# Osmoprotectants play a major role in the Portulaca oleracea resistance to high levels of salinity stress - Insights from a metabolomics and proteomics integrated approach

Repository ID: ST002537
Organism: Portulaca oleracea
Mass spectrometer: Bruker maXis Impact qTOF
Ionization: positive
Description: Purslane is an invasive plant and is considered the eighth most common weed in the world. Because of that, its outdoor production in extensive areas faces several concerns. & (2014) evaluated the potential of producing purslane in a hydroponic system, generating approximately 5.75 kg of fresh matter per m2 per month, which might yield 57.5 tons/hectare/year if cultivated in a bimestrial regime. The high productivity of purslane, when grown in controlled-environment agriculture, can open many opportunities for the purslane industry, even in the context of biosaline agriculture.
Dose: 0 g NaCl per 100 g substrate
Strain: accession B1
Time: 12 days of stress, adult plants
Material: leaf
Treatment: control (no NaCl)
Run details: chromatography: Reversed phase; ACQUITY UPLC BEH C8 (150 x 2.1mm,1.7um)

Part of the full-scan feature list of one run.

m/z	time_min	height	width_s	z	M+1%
495.834	3.81	9.6e2	7	-	-
720.525	3.81	9.2e2	5	-	-
758.885	3.81	7.7e2	4	-	-
359.316	3.83	9.5e2	31	-	-
739.203	3.84	1.0e3	10	-	-
661.814	3.84	8.0e2	6	3	131
422.406	3.85	1.4e3	9	-	-
373.935	3.85	8.6e2	10	-	-
487.810	3.86	1.7e3	2	-	-
322.915	3.86	1.4e3	6	-	-
513.843	3.86	1.4e3	6	-	-
295.300	3.86	1.2e3	54	-	-
905.507	3.86	1.2e3	6	-	-
839.101	3.86	1.0e3	48	-	-
867.620	3.86	9.2e2	31	-	-
526.431	3.86	8.7e2	16	-	-
855.622	3.86	8.5e2	17	-	-
469.801	3.86	1.7e3	2	-	-
297.878	3.86	1.3e3	19	-	-
974.499	3.86	1.2e3	4	1	73
490.860	3.86	1.1e3	60	-	-
549.407	3.86	9.6e2	9	-	-
816.927	3.86	8.2e2	8	-	-
313.274	3.86	8.0e2	16	-	-
932.508	3.87	1.1e3	8	-	-
604.836	3.87	1.1e3	16	-	-
521.772	3.87	9.8e2	5	-	-
838.598	3.88	1.0e3	6	-	-
868.121	3.90	8.8e2	5	-	-
502.336	3.91	1.0e3	7	-	-
473.829	3.91	9.9e2	63	-	-
850.775	3.91	9.5e2	5	1	58
377.323	3.91	9.1e2	4	-	-
777.896	3.91	7.9e2	8	-	-
431.239	3.92	8.7e2	3	-	-
315.156	3.92	8.6e2	13	-	-
467.350	3.93	1.2e3	10	-	-
773.588	3.94	1.3e3	13	-	-
371.101	3.94	8.1e2	9	-	-
461.363	3.95	1.2e3	15	-	-
484.336	3.95	8.8e2	7	-	-
1012.721	3.95	8.5e2	7	1	69
810.593	3.96	1.4e3	13	-	-
955.184	3.96	8.6e2	29	-	-
693.495	3.96	8.2e2	5	-	-
526.431	3.96	7.6e2	9	-	-
896.642	3.96	1.2e3	69	-	-
720.191	3.96	1.2e3	40	-	-
299.259	3.96	9.0e2	5	-	-
307.299	3.97	1.4e3	11	-	-
484.331	3.97	1.3e3	9	-	-
483.381	3.97	1.1e3	10	-	-
427.358	3.97	1.1e3	10	-	-
781.558	3.97	1.1e3	12	-	-
722.515	3.97	1.0e3	10	-	-
752.038	3.97	8.7e2	7	-	-
817.261	3.97	8.0e2	10	-	-
521.771	3.98	7.6e2	2	-	-
486.363	3.99	1.4e3	9	-	-
812.616	3.99	1.0e3	11	-	-
664.468	4.00	1.1e3	37	-	-
1041.746	4.00	1.0e3	5	-	-
455.376	4.00	8.6e2	3	-	-
937.569	4.00	8.4e2	10	-	-
914.727	4.00	7.8e2	6	-	-
816.925	4.01	9.0e2	2	-	-
842.642	4.01	8.6e2	10	-	-
1070.767	4.01	7.8e2	8	-	-
800.616	4.01	1.3e3	3	-	-
999.758	4.01	1.0e3	11	-	-
661.814	4.01	8.0e2	4	-	-
1100.291	4.01	7.6e2	4	-	-
491.835	4.02	1.2e3	5	-	-
735.572	4.02	9.6e2	9	-	-
762.501	4.02	8.6e2	2	-	-
623.118	4.02	8.3e2	13	-	-
324.152	4.03	9.1e2	8	-	-
751.536	4.03	7.8e2	4	-	-
998.752	4.04	1.1e3	12	-	-
906.627	4.04	9.9e2	6	-	-
331.923	4.04	9.7e2	9	-	-
1013.227	4.05	1.0e3	10	-	-
954.682	4.06	1.1e3	24	-	-
805.573	4.06	1.1e3	8	-	-
654.602	4.06	8.4e2	8	-	-
604.836	4.06	8.1e2	16	-	-
781.059	4.06	7.7e2	12	-	-
615.498	4.07	9.7e2	7	-	-
741.525	4.08	9.4e2	5	-	-
874.968	4.08	9.0e2	21	-	-
299.257	4.08	8.4e2	4	-	-
840.644	4.09	1.5e3	9	-	-
740.522	4.09	1.2e3	10	-	-
777.899	4.09	8.4e2	10	-	-
509.849	4.10	1.0e3	62	-	-
1012.727	4.10	8.6e2	6	-	-
623.454	4.10	7.7e2	4	-	-
938.678	4.11	1.0e3	9	1	88
353.267	4.11	9.9e2	15	-	-
762.505	4.11	7.7e2	5	-	-
372.320	4.11	1.1e3	25	-	-
371.227	4.11	1.0e3	8	-	-
300.200	4.11	9.2e2	4	-	-
324.153	4.11	8.0e2	6	-	-
894.650	4.11	7.8e2	4	-	-
1041.750	4.11	7.7e2	3	-	-
330.175	4.11	7.6e2	3	-	-
719.856	4.12	7.8e2	8	-	-
490.860	4.13	1.2e3	26	-	-
406.331	4.13	1.1e3	15	-	-
798.542	4.14	1.6e3	12	-	-
753.549	4.14	8.8e2	9	-	-
341.307	4.14	8.7e2	9	-	-
623.031	4.15	8.4e2	7	-	-
819.584	4.16	9.7e2	7	-	-
477.824	4.16	9.6e2	9	-	-
778.567	4.16	8.4e2	8	-	-
799.543	4.16	1.2e3	11	-	-
315.157	4.16	8.3e2	10	-	-
468.391	4.17	1.1e3	4	-	-
409.403	4.17	1.1e3	9	-	-
954.684	4.17	1.1e3	8	-	-
453.431	4.17	1.0e3	8	-	-
360.322	4.17	8.1e2	4	-	-
868.122	4.18	1.1e3	31	-	-
760.221	4.18	8.4e2	6	-	-
919.546	4.19	1.7e3	10	-	-
345.134	4.19	1.2e3	4	-	-
739.872	4.19	9.5e2	6	-	-
753.549	4.19	8.8e2	9	-	-
452.393	4.19	8.4e2	5	-	-
700.509	4.20	1.0e3	15	-	-
331.923	4.20	9.2e2	3	-	-
371.101	4.20	8.5e2	6	-	-
494.427	4.20	7.8e2	7	-	-
851.558	4.21	1.4e3	9	-	-
797.914	4.21	7.8e2	10	-	-
449.396	4.21	1.1e3	7	-	-
436.278	4.22	1.1e3	78	-	-
984.205	4.22	9.5e2	26	2	71
764.600	4.22	9.2e2	12	-	-
700.844	4.23	9.8e2	38	-	-
1013.226	4.23	8.6e2	10	-	-
642.468	4.24	7.8e2	9	-	-
623.031	4.25	1.4e3	3	-	-
681.161	4.25	1.0e3	30	-	-
354.285	4.25	8.3e2	8	-	-
983.704	4.26	1.1e3	32	-	-
360.323	4.26	8.5e2	4	-	-
492.840	4.26	7.8e2	4	-	-
297.242	4.26	1.1e3	29	-	-
430.914	4.27	8.8e2	15	-	-
1071.270	4.28	1.0e3	4	-	-
835.565	4.28	9.5e2	18	1	65
907.520	4.28	8.1e2	8	-	-
662.150	4.29	1.1e3	5	-	-
945.562	4.29	9.3e2	13	-	-
790.613	4.30	8.9e2	6	-	-
805.609	4.30	8.6e2	5	-	-
1099.790	4.30	8.4e2	4	-	-
758.885	4.31	1.3e3	110	-	-
800.654	4.31	9.2e2	8	-	-
897.142	4.31	1.2e3	31	-	-
778.567	4.31	7.9e2	5	-	-
393.296	4.32	1.4e3	59	-	-
821.585	4.32	9.0e2	8	-	-
816.927	4.32	8.5e2	13	3	93
877.575	4.32	7.8e2	5	-	-
944.558	4.33	1.7e3	15	-	-
810.080	4.33	1.0e3	10	2	109
331.923	4.33	1.0e3	7	-	-
836.274	4.33	1.0e3	25	-	-
327.079	4.34	8.6e2	6	-	-
719.856	4.34	8.1e2	6	-	-
359.317	4.34	7.7e2	8	-	-
824.557	4.35	1.4e3	15	-	-
876.570	4.35	1.2e3	18	-	-
604.108	4.35	9.5e2	3	-	-
339.346	4.35	1.4e3	124	-	-
798.602	4.35	9.5e2	5	-	-
315.156	4.35	9.4e2	3	-	-
438.379	4.37	1.3e3	84	-	-
492.838	4.37	9.4e2	4	-	-
468.389	4.38	9.6e2	25	-	-
751.536	4.38	7.8e2	2	-	-
345.137	4.39	1.0e3	2	-	-
330.176	4.39	9.3e2	3	-	-
745.591	4.40	1.7e3	14	-	-
803.593	4.40	1.4e3	16	1	63
746.595	4.40	1.3e3	16	-	-
1071.268	4.40	9.9e2	6	-	-
913.664	4.40	9.0e2	11	-	-
295.300	4.41	1.1e3	14	-	-
822.559	4.41	1.1e3	16	-	-
954.684	4.41	1.1e3	75	-	-
716.596	4.41	1.1e3	14	1	71
354.284	4.41	8.3e2	12	-	-
433.332	4.42	9.0e2	6	-	-
971.708	4.43	8.4e2	8	-	-
661.812	4.44	1.1e3	10	-	-
1042.247	4.44	1.1e3	20	-	-
315.156	4.44	1.0e3	12	-	-
874.633	4.44	8.8e2	3	-	-
360.322	4.44	7.8e2	4	-	-
913.997	4.45	9.9e2	4	-	-
300.895	4.45	8.5e2	22	-	-
797.914	4.45	8.3e2	4	-	-
756.554	4.45	8.1e2	4	-	-
297.242	4.46	8.6e2	5	-	-
984.207	4.47	1.2e3	9	2	74
446.371	4.47	1.1e3	10	-	-
815.636	4.47	9.6e2	27	-	-
739.872	4.47	8.0e2	13	-	-
739.203	4.48	1.3e3	21	-	-
490.859	4.48	9.6e2	9	-	-
461.363	4.49	9.8e2	15	-	-
493.424	4.49	9.7e2	8	-	-
471.441	4.49	8.2e2	3	-	-
295.920	4.50	7.9e2	3	-	-
687.442	4.50	1.1e3	9	-	-
517.438	4.50	1.0e3	9	-	-
700.508	4.50	8.6e2	8	-	-
814.634	4.51	1.4e3	35	-	-
704.415	4.51	1.3e3	7	-	-
835.936	4.51	1.0e3	4	-	-
299.258	4.51	9.0e2	6	-	-
299.872	4.51	7.8e2	5	-	-
853.655	4.52	1.2e3	8	-	-
371.228	4.53	1.0e3	6	-	-
1070.765	4.53	9.9e2	20	-	-
952.358	4.53	7.7e2	3	-	-
830.672	4.55	1.2e3	10	1	75
748.587	4.55	1.0e3	11	-	-
550.630	4.55	8.2e2	10	-	-
751.536	4.55	1.2e3	27	-	-
512.482	4.55	9.1e2	6	-	-
812.617	4.55	8.4e2	9	-	-
708.515	4.56	8.8e2	5	-	-
533.412	4.57	1.5e3	9	-	-
592.503	4.58	1.2e3	8	-	-
1071.766	4.58	1.0e3	13	-	-
1342.927	4.58	9.4e2	6	1	103
700.843	4.59	1.1e3	13	-	-
868.122	4.60	9.6e2	4	2	105
549.405	4.60	9.9e2	13	-	-
373.935	4.61	9.7e2	5	-	-
758.221	4.61	9.2e2	20	-	-
797.914	4.61	9.1e2	6	-	-
371.102	4.61	9.0e2	9	-	-
610.532	4.61	8.5e2	9	-	-
775.604	4.62	1.3e3	13	-	-
839.102	4.62	9.2e2	6	-	-
926.164	4.63	1.0e3	65	-	-
1013.227	4.63	1.0e3	64	-	-
433.333	4.63	8.2e2	8	-	-
300.896	4.64	9.6e2	33	-	-
855.954	4.64	9.5e2	13	-	-
661.812	4.64	8.6e2	8	-	-
335.257	4.65	1.3e3	15	-	-
313.274	4.65	1.4e3	12	-	-
810.080	4.65	8.6e2	16	-	-
371.228	4.65	7.8e2	13	-	-
926.668	4.66	9.8e2	6	-	-
415.272	4.66	8.8e2	11	-	-
324.153	4.67	9.9e2	23	-	-
632.460	4.67	8.6e2	7	-	-
297.243	4.68	9.2e2	5	-	-
455.422	4.69	1.1e3	9	-	-
700.509	4.69	1.1e3	13	-	-
461.362	4.69	9.2e2	18	-	-
360.322	4.69	9.1e2	15	-	-
299.873	4.69	8.8e2	18	-	-
789.610	4.69	8.8e2	3	-	-
354.284	4.69	8.6e2	22	-	-
550.628	4.69	7.6e2	5	-	-
377.326	4.70	8.6e2	5	-	-
797.244	4.70	1.2e3	19	-	-
322.915	4.71	8.6e2	8	-	-
415.431	4.72	1.2e3	7	-	-
406.330	4.72	9.1e2	13	-	-
378.900	4.73	8.6e2	15	-	-
681.161	4.74	9.6e2	22	3	119
484.449	4.74	9.0e2	4	-	-
1158.330	4.74	8.2e2	4	-	-
471.395	4.74	8.1e2	5	-	-
587.358	4.75	1.3e3	75	-	-
604.836	4.75	1.0e3	20	-	-
431.241	4.75	9.9e2	46	-	-
1041.744	4.76	1.1e3	35	1	70
617.513	4.76	9.6e2	9	-	-
1100.289	4.76	8.1e2	4	-	-
657.474	4.77	1.5e3	10	-	-
701.177	4.77	9.0e2	4	-	-
797.913	4.77	7.7e2	13	-	-
363.399	4.78	1.3e3	10	-	-
1071.267	4.78	9.4e2	19	-	-
959.964	4.78	8.9e2	4	-	-
636.547	4.78	8.2e2	12	-	-
486.307	4.79	1.1e3	52	-	-
495.834	4.79	1.1e3	19	-	-
722.515	4.79	9.4e2	24	-	-
297.242	4.79	8.5e2	3	-	-
428.397	4.80	1.3e3	11	-	-
839.099	4.80	1.1e3	5	-	-
300.930	4.80	9.1e2	7	-	-
1012.724	4.80	9.6e2	34	-	-
433.330	4.80	8.5e2	3	-	-
867.620	4.81	1.1e3	46	2	68
777.897	4.81	9.4e2	24	-	-
739.204	4.81	8.5e2	13	-	-
306.894	4.81	8.2e2	20	-	-
816.594	4.81	8.0e2	8	-	-
445.368	4.82	1.3e3	13	-	-
430.913	4.82	1.0e3	10	-	-
720.526	4.82	9.6e2	16	-	-
406.329	4.82	9.3e2	6	-	-
813.619	4.83	1.1e3	9	1	62
719.856	4.83	8.2e2	13	-	-
299.259	4.84	8.9e2	4	-	-
780.557	4.85	1.1e3	64	-	-
983.706	4.85	9.2e2	6	-	-
409.382	4.85	1.5e3	17	-	-
662.149	4.85	9.2e2	34	-	-
377.326	4.85	8.3e2	5	-	-
816.594	4.85	8.0e2	8	-	-
878.819	4.85	7.9e2	6	-	-
925.662	4.86	1.0e3	94	-	-
1071.270	4.86	8.7e2	5	-	-
836.609	4.87	1.1e3	25	-	-
839.099	4.88	8.6e2	5	-	-
431.242	4.89	9.6e2	8	-	-
933.012	4.89	7.8e2	9	-	-
661.814	4.89	7.6e2	17	-	-
812.617	4.90	1.5e3	14	-	-
495.833	4.90	9.8e2	8	-	-
802.562	4.90	1.0e3	12	-	-
854.577	4.91	9.9e2	13	-	-
800.620	4.91	9.7e2	5	-	-
778.566	4.92	1.1e3	12	-	-
297.242	4.92	9.7e2	30	-	-
492.840	4.92	8.0e2	4	-	-
1070.764	4.93	9.9e2	3	-	-
817.262	4.93	8.7e2	17	-	-
855.957	4.93	8.4e2	7	-	-
922.565	4.94	1.3e3	12	-	-
324.153	4.94	1.0e3	17	-	-
700.510	4.94	9.3e2	9	-	-
1042.248	4.94	9.1e2	16	-	-
372.320	4.95	1.2e3	91	-	-
904.535	4.95	1.1e3	10	-	-
822.643	4.95	1.0e3	10	-	-
522.597	4.95	9.4e2	7	-	-
763.302	4.96	1.3e3	9	-	-
763.250	4.96	9.4e2	3	-	-
988.545	4.96	8.3e2	8	-	-
955.185	4.97	1.0e3	31	-	-
486.866	4.97	8.4e2	5	-	-
882.553	4.97	7.9e2	5	-	-
983.704	4.98	1.0e3	11	-	-
937.537	4.98	8.9e2	5	-	-
782.568	4.98	8.0e2	8	-	-
869.558	5.00	9.5e2	11	-	-
762.320	5.00	9.4e2	4	-	-
345.135	5.00	1.2e3	9	-	-
762.895	5.00	1.1e3	8	-	-
778.567	5.00	1.1e3	15	-	-
936.532	5.00	9.8e2	12	-	-
809.578	5.01	9.1e2	6	2	104
781.059	5.01	9.1e2	26	-	-
935.662	5.01	8.1e2	7	-	-
341.305	5.01	8.0e2	8	-	-
490.862	5.02	9.4e2	4	-	-
430.914	5.02	8.5e2	4	-	-
432.281	5.02	8.0e2	5	-	-
395.367	5.03	1.2e3	9	-	-
353.266	5.03	1.2e3	8	-	-
768.900	5.03	9.6e2	7	-	-
473.830	5.03	9.5e2	31	-	-
777.897	5.03	9.1e2	7	-	-
955.689	5.03	8.1e2	6	-	-
623.456	5.03	7.9e2	9	-	-
805.608	5.04	1.1e3	8	-	-
762.311	5.05	1.0e3	4	-	-
933.011	5.05	8.3e2	7	-	-
803.592	5.05	8.1e2	3	-	-
797.915	5.05	1.0e3	14	-	-
984.205	5.05	1.0e3	26	-	-
1041.747	5.05	8.4e2	12	-	-
384.371	5.06	1.4e3	9	-	-
664.464	5.06	8.8e2	18	-	-
371.226	5.06	7.8e2	6	-	-
934.656	5.07	1.3e3	10	-	-
512.416	5.07	9.8e2	3	-	-
433.333	5.07	9.7e2	18	-	-
874.968	5.07	8.0e2	7	3	123
701.179	5.08	8.2e2	3	-	-
821.594	5.09	1.3e3	8	-	-
682.636	5.09	1.1e3	10	-	-
661.814	5.09	1.1e3	6	-	-
468.390	5.09	1.1e3	34	-	-
